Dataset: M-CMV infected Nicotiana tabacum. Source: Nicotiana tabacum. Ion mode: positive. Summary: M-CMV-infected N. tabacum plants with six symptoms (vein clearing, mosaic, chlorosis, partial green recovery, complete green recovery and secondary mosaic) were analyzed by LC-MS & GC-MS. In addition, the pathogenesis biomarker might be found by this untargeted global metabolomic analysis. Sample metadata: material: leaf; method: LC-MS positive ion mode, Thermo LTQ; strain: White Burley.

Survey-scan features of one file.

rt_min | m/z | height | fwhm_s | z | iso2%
4.88 | 671.5 | 1.3e4 | 7 | - | -
4.88 | 449.5 | 1.3e4 | 5 | - | -
4.88 | 609.5 | 1.2e4 | 5 | - | -
4.88 | 363.4 | 7.2e4 | 3 | 1 | -
4.88 | 541.3 | 3.0e4 | 3 | - | -
4.88 | 344.2 | 2.8e4 | 7 | - | -
4.88 | 509.2 | 2.4e4 | 3 | 1 | -
4.88 | 914.7 | 2.0e4 | 4 | - | -
4.88 | 621.7 | 1.6e4 | 4 | 1 | -
4.88 | 477.4 | 1.3e4 | 6 | - | -
4.88 | 526.4 | 1.2e4 | 7 | - | -
4.89 | 250.2 | 4.6e4 | 2 | - | -
4.89 | 905.4 | 2.4e4 | 3 | - | -
4.89 | 521.4 | 2.2e4 | 4 | - | -
4.89 | 194.1 | 1.9e4 | 3 | - | -
4.89 | 193.1 | 1.7e4 | 7 | - | -
4.89 | 540.4 | 1.6e4 | 3 | - | -
4.89 | 816.6 | 1.2e4 | 8 | - | -
4.90 | 880.1 | 3.6e4 | 5 | - | -
4.90 | 331.3 | 3.4e4 | 2 | - | -
4.90 | 581.5 | 3.1e4 | 3 | 1 | -
4.90 | 726.3 | 2.1e4 | 4 | - | -
4.90 | 576.3 | 2.1e4 | 3 | - | -
4.90 | 384.3 | 1.8e4 | 3 | - | -
4.90 | 631.5 | 1.4e4 | 9 | - | -
4.90 | 408.6 | 1.4e4 | 4 | - | -
4.90 | 252.2 | 1.4e4 | 6 | - | -
4.90 | 442.2 | 1.3e4 | 6 | - | -
4.90 | 586.2 | 1.3e4 | 6 | - | -
4.90 | 595.6 | 1.3e4 | 5 | - | -
4.90 | 487.4 | 1.3e4 | 4 | - | -
4.90 | 591.4 | 1.3e4 | 3 | - | -
4.90 | 867.1 | 1.2e4 | 8 | - | -
4.91 | 296.0 | 2.5e4 | 9 | - | -
4.91 | 381.4 | 1.5e4 | 6 | - | -
4.92 | 322.2 | 6.6e4 | 2 | - | -
4.92 | 853.1 | 4.9e4 | 1 | - | -
4.92 | 339.5 | 4.7e4 | 4 | - | -
4.92 | 319.3 | 4.1e4 | 4 | - | -
4.92 | 542.2 | 2.8e4 | 1 | - | -
